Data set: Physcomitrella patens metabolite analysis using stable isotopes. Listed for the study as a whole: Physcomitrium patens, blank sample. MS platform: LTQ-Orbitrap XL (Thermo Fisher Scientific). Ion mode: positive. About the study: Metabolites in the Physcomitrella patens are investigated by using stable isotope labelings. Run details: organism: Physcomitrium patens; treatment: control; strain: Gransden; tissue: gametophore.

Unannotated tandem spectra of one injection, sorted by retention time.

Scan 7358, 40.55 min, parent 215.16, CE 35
Peak m/z & Abund \\
197.03 & 3 \\
117.07 & 3 \\
116.09 & 42 \\
88.10 & 3 \\
75.10 & 4 \\
74.02 & 100 \\

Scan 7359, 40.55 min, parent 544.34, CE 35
Peak m/z & Abund \\
526.38 & 100 \\
184.08 & 26 \\

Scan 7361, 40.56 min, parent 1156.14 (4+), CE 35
Peak m/z & Abund \\
1893.18 & 30 \\
1772.88 & 40 \\
1465.28 & 25 \\
1437.06 & 23 \\
1427.25 & 100 \\
1390.29 & 37 \\
1381.64 & 53 \\
1381.00 & 42 \\
1291.73 & 28 \\
1256.75 & 76 \\
1246.95 & 23 \\
1214.37 & 45 \\
1207.33 & 29 \\
1137.52 & 37 \\
1126.36 & 31 \\
1099.46 & 48 \\
1097.60 & 32 \\
1085.19 & 29 \\
1072.58 & 23 \\
1064.58 & 30 \\
942.18 & 41 \\
394.23 & 27 \\

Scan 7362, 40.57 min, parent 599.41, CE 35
Peak m/z & Abund \\
581.49 & 48 \\
580.83 & 9 \\
563.49 & 10 \\
543.32 & 7 \\
525.38 & 6 \\
507.41 & 51 \\
506.74 & 7 \\
453.34 & 5 \\
441.36 & 9 \\
427.31 & 20 \\
419.28 & 15 \\
391.34 & 39 \\
373.24 & 6 \\
365.41 & 7 \\
347.31 & 5 \\
299.18 & 16 \\
247.26 & 11 \\
221.15 & 100 \\
211.27 & 7 \\
209.25 & 6 \\
207.17 & 6 \\
203.20 & 11 \\

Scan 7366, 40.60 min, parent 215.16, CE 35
Peak m/z & Abund \\
197.14 & 3 \\
115.96 & 44 \\
74.00 & 100 \\

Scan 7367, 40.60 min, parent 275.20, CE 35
Peak m/z & Abund \\
257.24 & 100 \\
239.23 & 28 \\
219.14 & 5 \\
217.25 & 4 \\
215.20 & 4 \\
213.20 & 11 \\
201.20 & 6 \\
199.14 & 8 \\
197.14 & 5 \\
191.15 & 6 \\
187.19 & 7 \\
183.21 & 7 \\
175.25 & 6 \\
173.13 & 18 \\
159.22 & 5 \\
157.13 & 5 \\
137.11 & 5 \\
135.11 & 6 \\
133.09 & 8 \\
123.18 & 9 \\
119.01 & 11 \\
109.03 & 4 \\

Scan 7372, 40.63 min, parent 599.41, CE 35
Peak m/z & Abund \\
583.56 & 100 \\
582.82 & 38 \\
565.42 & 22 \\
545.35 & 13 \\
527.22 & 11 \\
509.46 & 51 \\
508.40 & 31 \\
429.33 & 8 \\
428.33 & 14 \\
421.36 & 18 \\
420.39 & 16 \\
419.19 & 9 \\
393.29 & 33 \\
392.27 & 31 \\
391.27 & 15 \\
366.35 & 9 \\
300.23 & 9 \\
248.25 & 8 \\
223.20 & 26 \\
222.12 & 67 \\
221.14 & 70 \\
203.13 & 9 \\

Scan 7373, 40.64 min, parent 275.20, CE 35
Peak m/z & Abund \\
257.17 & 100 \\
239.29 & 27 \\
219.15 & 5 \\
217.27 & 5 \\
215.13 & 5 \\
213.21 & 13 \\
201.12 & 7 \\
199.18 & 9 \\
197.22 & 5 \\
191.22 & 7 \\
187.20 & 8 \\
183.13 & 8 \\
175.22 & 5 \\
173.14 & 21 \\
159.12 & 4 \\
157.13 & 4 \\
137.09 & 5 \\
135.13 & 6 \\
133.18 & 7 \\
123.15 & 8 \\
119.12 & 12 \\
109.12 & 4 \\

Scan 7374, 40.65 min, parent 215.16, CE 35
Peak m/z & Abund \\
197.05 & 4 \\
187.19 & 3 \\
173.15 & 3 \\
159.07 & 3 \\
115.98 & 45 \\
87.98 & 3 \\
74.04 & 100 \\

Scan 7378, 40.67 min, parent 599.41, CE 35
Peak m/z & Abund \\
583.46 & 100 \\
565.37 & 19 \\
545.44 & 13 \\
526.77 & 9 \\
509.45 & 67 \\
508.39 & 28 \\
429.42 & 12 \\
428.43 & 20 \\
421.30 & 16 \\
420.41 & 16 \\
393.28 & 39 \\
392.27 & 31 \\
391.40 & 10 \\
367.29 & 10 \\
301.23 & 8 \\
300.24 & 14 \\
248.31 & 11 \\
223.25 & 34 \\
222.12 & 88 \\
221.12 & 79 \\
204.16 & 10 \\
203.08 & 10 \\

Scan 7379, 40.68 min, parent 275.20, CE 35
Peak m/z & Abund \\
257.16 & 100 \\
239.31 & 26 \\
219.21 & 6 \\
217.22 & 7 \\
215.18 & 4 \\
213.24 & 13 \\
201.11 & 6 \\
199.12 & 10 \\
197.20 & 6 \\
191.18 & 8 \\
187.13 & 7 \\
183.17 & 9 \\
175.28 & 5 \\
173.22 & 20 \\
159.11 & 7 \\
157.04 & 5 \\
137.14 & 4 \\
135.11 & 6 \\
133.14 & 8 \\
123.05 & 10 \\
119.04 & 14 \\
108.99 & 5 \\

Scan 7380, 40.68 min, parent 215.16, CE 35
Peak m/z & Abund \\
197.11 & 4 \\
187.34 & 3 \\
173.11 & 4 \\
159.13 & 2 \\
115.96 & 43 \\
88.01 & 3 \\
74.02 & 100 \\

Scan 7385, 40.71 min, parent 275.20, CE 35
Peak m/z & Abund \\
257.20 & 100 \\
239.19 & 27 \\
219.18 & 6 \\
217.20 & 7 \\
215.25 & 4 \\
213.16 & 14 \\
201.10 & 7 \\
199.19 & 11 \\
197.13 & 5 \\
191.15 & 9 \\
187.16 & 8 \\
183.16 & 7 \\
175.18 & 6 \\
173.13 & 17 \\
159.10 & 6 \\
157.17 & 5 \\
137.13 & 3 \\
135.07 & 5 \\
133.13 & 7 \\
123.10 & 7 \\
119.09 & 12 \\
109.06 & 5 \\

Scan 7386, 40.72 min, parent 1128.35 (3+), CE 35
Peak m/z & Abund \\
1877.61 & 35 \\
1790.29 & 36 \\
1733.65 & 28 \\
1634.34 & 29 \\
1521.19 & 17 \\
1408.19 & 34 \\
1337.17 & 14 \\
1224.31 & 18 \\
1172.46 & 14 \\
1115.72 & 15 \\
1079.98 & 27 \\
1040.31 & 13 \\
1024.26 & 14 \\
1023.53 & 24 \\
988.05 & 32 \\
932.19 & 15 \\
931.50 & 18 \\
875.00 & 13 \\
825.45 & 57 \\
816.53 & 22 \\
797.02 & 100 \\
753.51 & 48 \\

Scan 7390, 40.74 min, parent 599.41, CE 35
Peak m/z & Abund \\
583.43 & 100 \\
582.71 & 34 \\
565.45 & 19 \\
545.35 & 14 \\
527.36 & 8 \\
509.34 & 51 \\
508.38 & 27 \\
429.44 & 12 \\
428.38 & 12 \\
421.35 & 17 \\
420.39 & 18 \\
393.29 & 32 \\
392.30 & 33 \\
391.43 & 20 \\
366.29 & 12 \\
301.25 & 8 \\
300.28 & 8 \\
299.25 & 9 \\
223.21 & 24 \\
222.15 & 73 \\
221.16 & 70 \\
204.29 & 8 \\

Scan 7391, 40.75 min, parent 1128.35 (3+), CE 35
Peak m/z & Abund \\
1877.49 & 11 \\
1791.50 & 18 \\
1790.73 & 24 \\
1790.11 & 17 \\
1734.64 & 18 \\
1733.62 & 21 \\
1635.44 & 12 \\
1634.36 & 18 \\
1522.08 & 11 \\
1408.27 & 18 \\
1337.18 & 17 \\
1224.26 & 20 \\
1172.50 & 15 \\
1080.32 & 41 \\
1023.83 & 36 \\
988.24 & 30 \\
932.08 & 17 \\
931.42 & 12 \\
875.10 & 15 \\
825.71 & 51 \\
797.19 & 100 \\
753.76 & 34 \\

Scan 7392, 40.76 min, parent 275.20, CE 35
Peak m/z & Abund \\
257.13 & 100 \\
239.20 & 23 \\
219.21 & 5 \\
217.31 & 9 \\
215.20 & 6 \\
213.18 & 12 \\
201.18 & 8 \\
199.22 & 10 \\
197.23 & 5 \\
191.23 & 8 \\
187.22 & 9 \\
183.10 & 10 \\
181.23 & 4 \\
175.18 & 5 \\
173.18 & 18 \\
163.26 & 5 \\
159.19 & 6 \\
135.08 & 9 \\
133.09 & 6 \\
123.03 & 6 \\
119.06 & 11 \\
109.00 & 7 \\

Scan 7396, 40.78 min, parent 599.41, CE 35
Peak m/z & Abund \\
583.43 & 100 \\
582.75 & 25 \\
565.39 & 22 \\
527.39 & 9 \\
509.34 & 63 \\
508.29 & 21 \\
442.37 & 9 \\
429.43 & 14 \\
428.38 & 13 \\
421.44 & 16 \\
420.37 & 18 \\
393.32 & 39 \\
392.29 & 36 \\
391.35 & 15 \\
375.40 & 10 \\
248.18 & 12 \\
223.14 & 29 \\
222.18 & 66 \\
221.15 & 82 \\
209.27 & 8 \\
204.25 & 11 \\
203.20 & 11 \\

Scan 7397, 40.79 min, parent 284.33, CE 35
Peak m/z & Abund \\
284.34 & 100 \\
269.48 & 1 \\
268.05 & 3 \\
266.38 & 3 \\
247.80 & 1 \\
235.96 & 1 \\
85.07 & 2 \\

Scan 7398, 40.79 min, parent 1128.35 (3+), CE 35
Peak m/z & Abund \\
1790.50 & 51 \\
1733.38 & 47 \\
1635.42 & 25 \\
1634.41 & 49 \\
1521.39 & 29 \\
1408.36 & 39 \\
1337.25 & 27 \\
1224.22 & 29 \\
1172.43 & 14 \\
1153.24 & 14 \\
1080.15 & 36 \\
1040.25 & 18 \\
1023.73 & 45 \\
988.71 & 36 \\
988.10 & 37 \\
931.55 & 32 \\
875.07 & 28 \\
825.65 & 56 \\
816.74 & 38 \\
797.57 & 55 \\
796.93 & 100 \\
753.64 & 43 \\

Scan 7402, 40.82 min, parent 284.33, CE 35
Peak m/z & Abund \\
284.38 & 100 \\
269.00 & 3 \\
268.05 & 3 \\
267.23 & 1 \\
266.58 & 2 \\
261.17 & 1 \\
256.15 & 1 \\
254.26 & 1 \\
252.10 & 1 \\
246.74 & 1 \\
236.18 & 1 \\
228.08 & 1 \\
204.14 & 1 \\
198.19 & 1 \\
195.16 & 1 \\
187.23 & 1 \\
184.13 & 1 \\
178.01 & 1 \\
144.83 & 1 \\
135.09 & 1 \\
94.90 & 1 \\
85.07 & 2 \\

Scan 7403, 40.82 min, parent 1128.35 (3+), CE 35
Peak m/z & Abund \\
1877.51 & 27 \\
1790.35 & 44 \\
1734.60 & 15 \\
1733.72 & 30 \\
1733.03 & 26 \\
1634.44 & 31 \\
1521.92 & 14 \\
1521.20 & 24 \\
1408.20 & 26 \\
1337.48 & 15 \\
1224.14 & 33 \\
1172.35 & 26 \\
1115.66 & 19 \\
1080.23 & 46 \\
1023.68 & 51 \\
988.19 & 29 \\
931.73 & 39 \\
875.18 & 26 \\
825.70 & 76 \\
816.65 & 24 \\
797.11 & 100 \\
753.45 & 44 \\

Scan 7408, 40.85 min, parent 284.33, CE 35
Peak m/z & Abund \\
284.43 & 100 \\
269.15 & 1 \\
268.03 & 2 \\
267.10 & 1 \\
266.13 & 1 \\
257.17 & 1 \\
255.13 & 1 \\
251.99 & 1 \\
240.16 & 1 \\
239.02 & 1 \\
228.09 & 1 \\
223.17 & 1 \\
208.25 & 1 \\
195.08 & 1 \\
169.13 & 1 \\
152.10 & 1 \\
138.01 & 1 \\
129.96 & 1 \\
125.06 & 1 \\
85.12 & 2 \\

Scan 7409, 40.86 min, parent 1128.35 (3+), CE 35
Peak m/z & Abund \\
1790.41 & 41 \\
1734.35 & 17 \\
1733.40 & 45 \\
1634.55 & 39 \\
1521.34 & 22 \\
1408.31 & 27 \\
1337.25 & 29 \\
1224.19 & 28 \\
1172.31 & 26 \\
1153.31 & 19 \\
1080.73 & 19 \\
1080.01 & 43 \\
1024.23 & 17 \\
1023.62 & 31 \\
988.27 & 63 \\
931.49 & 32 \\
875.40 & 28 \\
826.15 & 21 \\
825.45 & 43 \\
816.54 & 19 \\
797.09 & 100 \\
753.47 & 28 \\

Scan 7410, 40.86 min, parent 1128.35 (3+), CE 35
Peak m/z & Abund \\
1791.57 & 34 \\
1790.66 & 43 \\
1734.69 & 28 \\
1733.31 & 27 \\
1635.58 & 29 \\
1634.59 & 38 \\
1521.37 & 25 \\
1408.38 & 37 \\
1172.48 & 32 \\
1080.32 & 46 \\
1023.89 & 65 \\
988.76 & 49 \\
988.07 & 41 \\
931.85 & 59 \\
875.07 & 25 \\
826.19 & 47 \\
825.56 & 46 \\
816.88 & 31 \\
797.69 & 100 \\
796.96 & 81 \\
754.24 & 37 \\
753.56 & 48 \\

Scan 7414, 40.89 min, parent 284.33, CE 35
Peak m/z & Abund \\
284.35 & 100 \\
268.99 & 1 \\
268.17 & 3 \\
267.23 & 1 \\
266.32 & 1 \\
256.13 & 1 \\
255.13 & 1 \\
248.91 & 1 \\
176.06 & 1 \\
85.15 & 2 \\

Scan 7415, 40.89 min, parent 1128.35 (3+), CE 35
Peak m/z & Abund \\
1790.59 & 21 \\
1789.95 & 13 \\
1733.51 & 35 \\
1635.43 & 13 \\
1634.28 & 27 \\
1408.56 & 30 \\
1338.27 & 12 \\
1337.21 & 27 \\
1224.32 & 21 \\
1172.34 & 24 \\
1153.16 & 13 \\
1115.74 & 21 \\
1080.32 & 32 \\
1023.63 & 56 \\
988.62 & 20 \\
987.98 & 30 \\
931.54 & 14 \\
875.30 & 20 \\
825.62 & 46 \\
816.68 & 15 \\
797.13 & 100 \\
753.54 & 35 \\

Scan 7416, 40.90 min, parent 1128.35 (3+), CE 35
Peak m/z & Abund \\
1791.32 & 45 \\
1790.39 & 26 \\
1734.61 & 33 \\
1733.51 & 38 \\
1635.44 & 27 \\
1634.42 & 29 \\
1408.33 & 33 \\
1224.41 & 31 \\
1172.96 & 28 \\
1116.35 & 24 \\
1080.40 & 65 \\
1023.94 & 72 \\
988.73 & 49 \\
988.00 & 23 \\
932.23 & 28 \\
931.59 & 27 \\
875.25 & 27 \\
826.17 & 55 \\
825.53 & 39 \\
797.66 & 100 \\
796.93 & 58 \\
753.74 & 67 \\

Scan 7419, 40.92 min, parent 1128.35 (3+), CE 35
Peak m/z & Abund \\
1877.45 & 23 \\
1790.57 & 47 \\
1734.49 & 25 \\
1733.54 & 35 \\
1634.38 & 40 \\
1521.32 & 29 \\
1408.37 & 39 \\
1336.89 & 21 \\
1224.18 & 31 \\
1172.11 & 18 \\
1115.83 & 23 \\
1080.09 & 36 \\
1024.15 & 20 \\
1023.54 & 49 \\
988.21 & 53 \\
931.66 & 45 \\
875.01 & 21 \\
825.67 & 69 \\
816.79 & 26 \\
797.58 & 32 \\
796.95 & 100 \\
753.66 & 54 \\

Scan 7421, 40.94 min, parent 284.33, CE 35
Peak m/z & Abund \\
284.37 & 100 \\
275.25 & 1 \\
269.16 & 2 \\
268.18 & 6 \\
267.46 & 3 \\
266.23 & 3 \\
255.06 & 1 \\
254.10 & 1 \\
253.23 & 1 \\
252.04 & 1 \\
242.10 & 1 \\
240.17 & 1 \\
239.28 & 1 \\
238.25 & 1 \\
236.16 & 1 \\
226.09 & 1 \\
225.26 & 1 \\
223.10 & 1 \\
210.09 & 1 \\
187.16 & 1 \\
133.14 & 1 \\
85.06 & 1 \\

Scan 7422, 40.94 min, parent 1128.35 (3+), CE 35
Peak m/z & Abund \\
1877.50 & 36 \\
1790.47 & 28 \\
1789.66 & 38 \\
1733.02 & 59 \\
1634.44 & 73 \\
1521.67 & 24 \\
1408.10 & 85 \\
1384.81 & 22 \\
1228.96 & 23 \\
1224.43 & 14 \\
1153.16 & 37 \\
1139.57 & 15 \\
1115.64 & 100 \\
1092.78 & 18 \\
1079.98 & 62 \\
1023.59 & 67 \\
988.18 & 29 \\
931.55 & 32 \\
875.11 & 56 \\
825.44 & 53 \\
816.84 & 20 \\
796.87 & 62 \\

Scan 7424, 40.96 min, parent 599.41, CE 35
Peak m/z & Abund \\
582.45 & 13 \\
581.31 & 37 \\
563.46 & 9 \\
543.36 & 6 \\
508.31 & 14 \\
507.25 & 64 \\
441.42 & 5 \\
428.42 & 5 \\
427.30 & 16 \\
419.34 & 9 \\
392.35 & 7 \\
391.35 & 37 \\
373.10 & 8 \\
365.39 & 10 \\
299.21 & 12 \\
287.30 & 5 \\
247.11 & 10 \\
235.16 & 4 \\
222.21 & 11 \\
221.15 & 100 \\
211.24 & 6 \\
203.22 & 11 \\

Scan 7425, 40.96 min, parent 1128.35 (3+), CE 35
Peak m/z & Abund \\
1877.58 & 18 \\
1790.59 & 38 \\
1733.55 & 35 \\
1634.59 & 31 \\
1521.36 & 27 \\
1408.33 & 32 \\
1337.24 & 29 \\
1224.42 & 20 \\
1172.80 & 13 \\
1153.20 & 18 \\
1080.73 & 14 \\
1080.12 & 36 \\
1040.21 & 12 \\
1023.68 & 47 \\
988.23 & 56 \\
932.23 & 13 \\
931.52 & 32 \\
875.19 & 27 \\
825.61 & 51 \\
816.51 & 16 \\
797.17 & 100 \\
753.68 & 42 \\

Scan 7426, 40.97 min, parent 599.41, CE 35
Peak m/z & Abund \\
582.38 & 63 \\
581.38 & 23 \\
564.53 & 9 \\
508.32 & 47 \\
507.62 & 25 \\
506.86 & 7 \\
428.33 & 14 \\
427.34 & 13 \\
420.40 & 12 \\
419.33 & 11 \\
392.30 & 20 \\
391.48 & 28 \\
390.72 & 7 \\
365.37 & 7 \\
300.30 & 6 \\
299.37 & 10 \\
247.31 & 7 \\
222.10 & 42 \\
221.14 & 100 \\
209.21 & 6 \\
207.20 & 7 \\
203.08 & 10 \\

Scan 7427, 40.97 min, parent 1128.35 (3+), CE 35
Peak m/z & Abund \\
1877.41 & 35 \\
1790.62 & 58 \\
1731.10 & 16 \\
1634.77 & 31 \\
1521.25 & 52 \\
1337.17 & 56 \\
1172.06 & 15 \\
1110.58 & 21 \\
1041.32 & 15 \\
1023.49 & 66 \\
987.99 & 32 \\
955.87 & 27 \\
875.36 & 19 \\
868.31 & 23 \\
825.41 & 94 \\
816.57 & 33 \\
803.18 & 20 \\
796.78 & 100 \\
753.56 & 27 \\
557.48 & 20 \\
508.16 & 16 \\
498.94 & 21 \\

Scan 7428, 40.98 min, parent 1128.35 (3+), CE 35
Peak m/z & Abund \\
1791.23 & 45 \\
1735.63 & 19 \\
1734.68 & 23 \\
1635.58 & 27 \\
1634.52 & 23 \\
1409.37 & 21 \\
1408.26 & 20 \\
1338.23 & 20 \\
1116.01 & 20 \\
1081.30 & 23 \\
1080.44 & 36 \\
1024.61 & 28 \\
1023.80 & 23 \\
989.15 & 30 \\
988.33 & 50 \\
931.88 & 29 \\
875.27 & 25 \\
826.08 & 45 \\
825.46 & 20 \\
797.78 & 100 \\
797.00 & 37 \\
753.83 & 41 \\

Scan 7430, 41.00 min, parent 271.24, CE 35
Peak m/z & Abund \\
243.12 & 16 \\
229.19 & 37 \\
216.30 & 15 \\
215.18 & 100 \\
201.11 & 65 \\
189.23 & 27 \\
187.14 & 29 \\
177.24 & 16 \\
176.13 & 15 \\
175.13 & 89 \\
173.09 & 12 \\
163.14 & 24 \\
161.13 & 45 \\
149.19 & 30 \\
147.06 & 28 \\
135.09 & 26 \\
133.09 & 18 \\
123.11 & 18 \\
121.07 & 31 \\
119.06 & 28 \\
108.99 & 68 \\
95.06 & 23 \\

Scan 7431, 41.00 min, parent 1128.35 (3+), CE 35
Peak m/z & Abund \\
1790.37 & 62 \\
1733.50 & 51 \\
1634.39 & 36 \\
1408.54 & 35 \\
1337.49 & 30 \\
1336.71 & 18 \\
1224.41 & 22 \\
1172.36 & 24 \\
1115.40 & 29 \\
1079.99 & 53 \\
1024.30 & 21 \\
1023.67 & 39 \\
987.93 & 59 \\
931.72 & 44 \\
875.41 & 33 \\
866.74 & 28 \\
825.55 & 64 \\
817.11 & 24 \\
816.29 & 35 \\
796.97 & 100 \\
753.60 & 70 \\
615.25 & 20 \\

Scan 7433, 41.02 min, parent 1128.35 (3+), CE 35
Peak m/z & Abund \\
1878.63 & 16 \\
1791.35 & 37 \\
1790.25 & 23 \\
1734.54 & 28 \\
1733.59 & 20 \\
1635.44 & 19 \\
1634.40 & 23 \\
1521.42 & 16 \\
1409.34 & 15 \\
1337.40 & 21 \\
1224.30 & 20 \\
1172.57 & 22 \\
1080.83 & 30 \\
1024.04 & 55 \\
988.38 & 49 \\
932.19 & 33 \\
931.50 & 17 \\
875.37 & 25 \\
825.76 & 60 \\
816.76 & 17 \\
797.22 & 100 \\
753.70 & 40 \\

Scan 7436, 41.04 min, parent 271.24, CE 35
Peak m/z & Abund \\
243.09 & 18 \\
229.21 & 43 \\
216.24 & 15 \\
215.15 & 100 \\
201.18 & 65 \\
189.13 & 28 \\
187.23 & 34 \\
177.18 & 24 \\
175.15 & 95 \\
173.19 & 16 \\
163.13 & 23 \\
161.10 & 52 \\
149.21 & 31 \\
147.18 & 29 \\
135.01 & 31 \\
133.11 & 24 \\
123.14 & 19 \\
121.12 & 32 \\
119.06 & 24 \\
109.08 & 80 \\
107.06 & 14 \\
95.10 & 34 \\

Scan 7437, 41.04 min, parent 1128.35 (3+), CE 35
Peak m/z & Abund \\
1877.32 & 21 \\
1790.67 & 27 \\
1789.99 & 26 \\
1734.32 & 23 \\
1733.37 & 76 \\
1634.46 & 45 \\
1521.85 & 16 \\
1408.34 & 24 \\
1337.43 & 30 \\
1224.31 & 30 \\
1172.30 & 21 \\
1080.92 & 15 \\
1080.17 & 20 \\
1023.50 & 31 \\
988.17 & 48 \\
931.52 & 23 \\
875.10 & 29 \\
825.55 & 52 \\
816.68 & 59 \\
797.05 & 100 \\
753.48 & 78 \\
728.12 & 16 \\

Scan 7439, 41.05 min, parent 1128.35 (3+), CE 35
Peak m/z & Abund \\
1791.44 & 42 \\
1790.49 & 42 \\
1734.56 & 32 \\
1733.29 & 27 \\
1634.43 & 33 \\
1521.49 & 25 \\
1409.42 & 27 \\
1408.13 & 31 \\
1337.38 & 25 \\
1224.44 & 25 \\
1172.51 & 37 \\
1116.07 & 22 \\
1080.83 & 48 \\
1024.22 & 43 \\
988.62 & 40 \\
988.01 & 29 \\
931.83 & 59 \\
826.24 & 48 \\
825.53 & 42 \\
797.68 & 87 \\
797.06 & 100 \\
753.88 & 72 \\

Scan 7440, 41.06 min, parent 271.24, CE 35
Peak m/z & Abund \\
244.34 & 17 \\
230.27 & 35 \\
216.21 & 100 \\
215.22 & 31 \\
202.30 & 55 \\
201.20 & 24 \\
188.12 & 24 \\
176.13 & 60 \\
175.21 & 35 \\
164.18 & 18 \\
162.13 & 36 \\
161.15 & 24 \\
150.18 & 18 \\
149.16 & 17 \\
148.20 & 17 \\
147.12 & 14 \\
135.20 & 15 \\
121.13 & 18 \\
119.01 & 17 \\
110.12 & 19 \\
109.10 & 32 \\
95.04 & 19 \\

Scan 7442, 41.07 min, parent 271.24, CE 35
Peak m/z & Abund \\
243.02 & 14 \\
229.24 & 31 \\
216.15 & 15 \\
215.15 & 100 \\
201.16 & 56 \\
189.18 & 15 \\
187.15 & 29 \\
177.15 & 15 \\
175.13 & 88 \\
163.23 & 21 \\
161.15 & 49 \\
149.02 & 31 \\
147.10 & 24 \\
135.09 & 26 \\
133.07 & 19 \\
123.10 & 16 \\
121.04 & 23 \\
119.02 & 24 \\
109.01 & 70 \\
107.13 & 11 \\
105.01 & 12 \\
95.09 & 21 \\

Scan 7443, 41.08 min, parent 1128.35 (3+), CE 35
Peak m/z & Abund \\
1877.77 & 24 \\
1790.74 & 15 \\
1790.09 & 41 \\
1733.23 & 26 \\
1634.25 & 19 \\
1521.20 & 21 \\
1408.07 & 29 \\
1337.55 & 21 \\
1224.35 & 23 \\
1172.22 & 30 \\
1153.28 & 21 \\
1115.58 & 20 \\
1080.10 & 51 \\
1040.42 & 22 \\
1023.78 & 31 \\
988.21 & 51 \\
931.58 & 33 \\
875.22 & 28 \\
825.60 & 39 \\
816.59 & 15 \\
797.01 & 100 \\
753.41 & 50 \\

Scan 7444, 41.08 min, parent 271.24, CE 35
Peak m/z & Abund \\
244.16 & 16 \\
230.21 & 32 \\
229.46 & 17 \\
216.18 & 100 \\
215.14 & 34 \\
202.17 & 54 \\
201.16 & 25 \\
190.26 & 20 \\
188.20 & 22 \\
178.26 & 14 \\
176.14 & 55 \\
175.27 & 52 \\
164.20 & 18 \\
162.16 & 35 \\
161.13 & 28 \\
150.21 & 16 \\
149.18 & 19 \\
135.04 & 16 \\
121.10 & 16 \\
110.08 & 15 \\
109.07 & 27 \\
95.09 & 21 \\

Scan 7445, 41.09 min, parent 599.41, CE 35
Peak m/z & Abund \\
581.48 & 39 \\
563.43 & 9 \\
543.36 & 4 \\
507.31 & 48 \\
467.42 & 4 \\
427.40 & 15 \\
425.45 & 4 \\
419.31 & 10 \\
401.39 & 4 \\
391.27 & 30 \\
387.21 & 4 \\
373.31 & 5 \\
365.36 & 9 \\
311.29 & 4 \\
299.35 & 12 \\
287.25 & 10 \\
247.17 & 9 \\
235.08 & 4 \\
221.21 & 100 \\
209.02 & 6 \\
203.21 & 11 \\
183.11 & 4 \\

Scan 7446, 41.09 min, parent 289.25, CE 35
Peak m/z & Abund \\
271.24 & 100 \\
175.16 & 6 \\
109.05 & 3 \\
95.15 & 3 \\

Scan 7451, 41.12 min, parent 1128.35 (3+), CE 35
Peak m/z & Abund \\
1877.38 & 13 \\
1791.31 & 18 \\
1790.23 & 25 \\
1734.69 & 15 \\
1733.57 & 31 \\
1635.49 & 12 \\
1634.40 & 24 \\
1521.60 & 10 \\
1520.93 & 9 \\
1408.38 & 23 \\
1337.26 & 22 \\
1224.29 & 18 \\
1172.82 & 10 \\
1153.22 & 11 \\
1080.33 & 32 \\
1023.75 & 39 \\
988.26 & 43 \\
931.79 & 29 \\
875.06 & 15 \\
825.73 & 44 \\
797.25 & 100 \\
753.69 & 33 \\

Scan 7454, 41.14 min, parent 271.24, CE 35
Peak m/z & Abund \\
243.25 & 19 \\
229.19 & 26 \\
216.16 & 17 \\
215.16 & 93 \\
202.28 & 13 \\
201.20 & 69 \\
189.16 & 37 \\
187.16 & 31 \\
177.18 & 20 \\
175.10 & 100 \\
163.15 & 37 \\
161.15 & 53 \\
159.11 & 13 \\
149.15 & 28 \\
147.12 & 23 \\
135.15 & 27 \\
133.14 & 21 \\
123.18 & 16 \\
121.01 & 34 \\
119.13 & 22 \\
109.02 & 64 \\
95.02 & 34 \\

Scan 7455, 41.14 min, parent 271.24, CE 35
Peak m/z & Abund \\
244.20 & 19 \\
230.26 & 40 \\
216.19 & 100 \\
215.13 & 30 \\
202.26 & 62 \\
201.15 & 30 \\
190.15 & 26 \\
188.17 & 24 \\
178.24 & 18 \\
176.16 & 68 \\
175.19 & 36 \\
164.18 & 22 \\
163.28 & 19 \\
162.10 & 40 \\
161.16 & 37 \\
150.09 & 17 \\
147.06 & 17 \\
135.10 & 20 \\
121.03 & 17 \\
110.10 & 22 \\
109.07 & 34 \\
95.08 & 24 \\

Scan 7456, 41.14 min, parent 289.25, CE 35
Peak m/z & Abund \\
271.20 & 100 \\
215.16 & 2 \\
175.18 & 6 \\
161.13 & 2 \\
109.07 & 3 \\
95.02 & 3 \\

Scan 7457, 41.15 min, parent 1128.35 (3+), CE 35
Peak m/z & Abund \\
1791.09 & 24 \\
1790.20 & 33 \\
1733.64 & 28 \\
1634.61 & 31 \\
1521.19 & 14 \\
1409.35 & 16 \\
1408.22 & 31 \\
1337.21 & 11 \\
1228.62 & 18 \\
1224.37 & 20 \\
1153.31 & 10 \\
1080.43 & 17 \\
1040.37 & 21 \\
1023.79 & 25 \\
988.09 & 37 \\
931.80 & 14 \\
875.20 & 13 \\
866.17 & 25 \\
825.73 & 32 \\
816.63 & 26 \\
796.94 & 100 \\
753.47 & 23 \\

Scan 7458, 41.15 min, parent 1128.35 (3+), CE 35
Peak m/z & Abund \\
1791.66 & 38 \\
1790.97 & 31 \\
1790.17 & 37 \\
1734.50 & 45 \\
1733.43 & 29 \\
1635.61 & 29 \\
1634.49 & 35 \\
1409.40 & 30 \\
1408.26 & 34 \\
1172.83 & 31 \\
1116.35 & 29 \\
1080.62 & 45 \\
1023.88 & 54 \\
988.39 & 71 \\
932.24 & 43 \\
931.48 & 31 \\
875.29 & 34 \\
826.21 & 38 \\
825.53 & 58 \\
797.68 & 100 \\
796.95 & 86 \\
753.77 & 74 \\

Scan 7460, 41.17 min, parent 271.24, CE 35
Peak m/z & Abund \\
243.09 & 17 \\
229.18 & 37 \\
216.22 & 14 \\
215.15 & 100 \\
201.21 & 68 \\
189.24 & 23 \\
187.10 & 33 \\
177.13 & 22 \\
175.14 & 91 \\
173.13 & 15 \\
163.16 & 25 \\
161.18 & 46 \\
149.15 & 28 \\
147.09 & 27 \\
135.11 & 30 \\
133.16 & 22 \\
123.12 & 19 \\
121.07 & 28 \\
119.03 & 26 \\
109.01 & 77 \\
107.13 & 14 \\
95.03 & 30 \\

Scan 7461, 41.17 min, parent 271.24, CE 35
Peak m/z & Abund \\
230.22 & 39 \\
216.28 & 100 \\
215.19 & 27 \\
202.19 & 57 \\
201.20 & 26 \\
190.26 & 19 \\
188.12 & 22 \\
187.15 & 12 \\
176.11 & 63 \\
175.14 & 33 \\
164.15 & 18 \\
163.16 & 13 \\
162.14 & 33 \\
161.17 & 23 \\
150.18 & 16 \\
149.10 & 15 \\
136.18 & 13 \\
122.16 & 16 \\
121.07 & 15 \\
110.09 & 18 \\
109.09 & 30 \\
95.06 & 20 \\

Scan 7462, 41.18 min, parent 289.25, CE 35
Peak m/z & Abund \\
271.25 & 100 \\
175.22 & 6 \\
161.23 & 2 \\
109.09 & 3 \\
95.03 & 3 \\

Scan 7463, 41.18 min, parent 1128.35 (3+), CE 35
Peak m/z & Abund \\
1877.33 & 19 \\
1790.32 & 52 \\
1733.81 & 27 \\
1733.19 & 19 \\
1634.46 & 45 \\
1521.34 & 17 \\
1408.17 & 34 \\
1337.43 & 17 \\
1224.30 & 28 \\
1153.24 & 13 \\
1115.81 & 22 \\
1080.31 & 45 \\
1024.30 & 14 \\
1023.53 & 40 \\
988.63 & 13 \\
988.02 & 45 \\
931.78 & 24 \\
875.10 & 29 \\
825.51 & 48 \\
816.75 & 31 \\
797.06 & 100 \\
753.64 & 42 \\

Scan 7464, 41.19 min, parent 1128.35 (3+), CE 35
Peak m/z & Abund \\
1791.54 & 42 \\
1790.44 & 40 \\
1734.71 & 24 \\
1733.81 & 42 \\
1635.47 & 29 \\
1634.57 & 25 \\
1408.38 & 35 \\
1337.12 & 23 \\
1224.34 & 29 \\
1115.91 & 25 \\
1080.44 & 46 \\
1024.26 & 47 \\
1023.56 & 33 \\
988.35 & 62 \\
931.83 & 56 \\
875.64 & 22 \\
826.19 & 44 \\
825.57 & 46 \\
797.66 & 100 \\
797.00 & 85 \\
754.14 & 26 \\
753.53 & 44 \\

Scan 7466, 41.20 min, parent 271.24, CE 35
Peak m/z & Abund \\
243.18 & 15 \\
229.21 & 38 \\
216.26 & 14 \\
215.19 & 100 \\
201.19 & 62 \\
189.16 & 21 \\
187.17 & 29 \\
177.24 & 16 \\
175.15 & 72 \\
173.21 & 12 \\
163.12 & 28 \\
161.12 & 51 \\
149.23 & 26 \\
147.05 & 23 \\
135.19 & 25 \\
133.08 & 22 \\
123.24 & 15 \\
121.01 & 31 \\
119.10 & 21 \\
109.02 & 64 \\
105.11 & 12 \\
95.02 & 28 \\

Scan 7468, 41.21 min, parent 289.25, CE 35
Peak m/z & Abund \\
271.23 & 100 \\
215.14 & 2 \\
175.12 & 7 \\
161.13 & 2 \\
109.04 & 3 \\
95.09 & 3 \\

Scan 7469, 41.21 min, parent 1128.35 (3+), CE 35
Peak m/z & Abund \\
1877.21 & 13 \\
1790.63 & 24 \\
1789.94 & 16 \\
1734.29 & 13 \\
1733.48 & 32 \\
1634.47 & 29 \\
1521.51 & 18 \\
1408.30 & 30 \\
1337.25 & 25 \\
1224.20 & 21 \\
1172.39 & 17 \\
1080.20 & 39 \\
1040.34 & 14 \\
1024.20 & 16 \\
1023.55 & 32 \\
988.25 & 44 \\
931.53 & 30 \\
875.27 & 20 \\
825.67 & 52 \\
816.66 & 19 \\
797.13 & 100 \\
753.57 & 40 \\

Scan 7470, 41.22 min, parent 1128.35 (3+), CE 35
Peak m/z & Abund \\
1790.38 & 78 \\
1733.51 & 72 \\
1634.41 & 48 \\
1434.35 & 36 \\
1337.09 & 30 \\
1336.37 & 23 \\
1328.54 & 33 \\
1319.45 & 73 \\
1224.27 & 24 \\
1172.36 & 68 \\
1153.26 & 26 \\
1115.70 & 90 \\
974.98 & 26 \\
930.53 & 26 \\
874.45 & 21 \\
866.04 & 22 \\
825.83 & 52 \\
797.13 & 76 \\
753.63 & 98 \\
729.36 & 35 \\
724.83 & 100 \\
664.36 & 38 \\
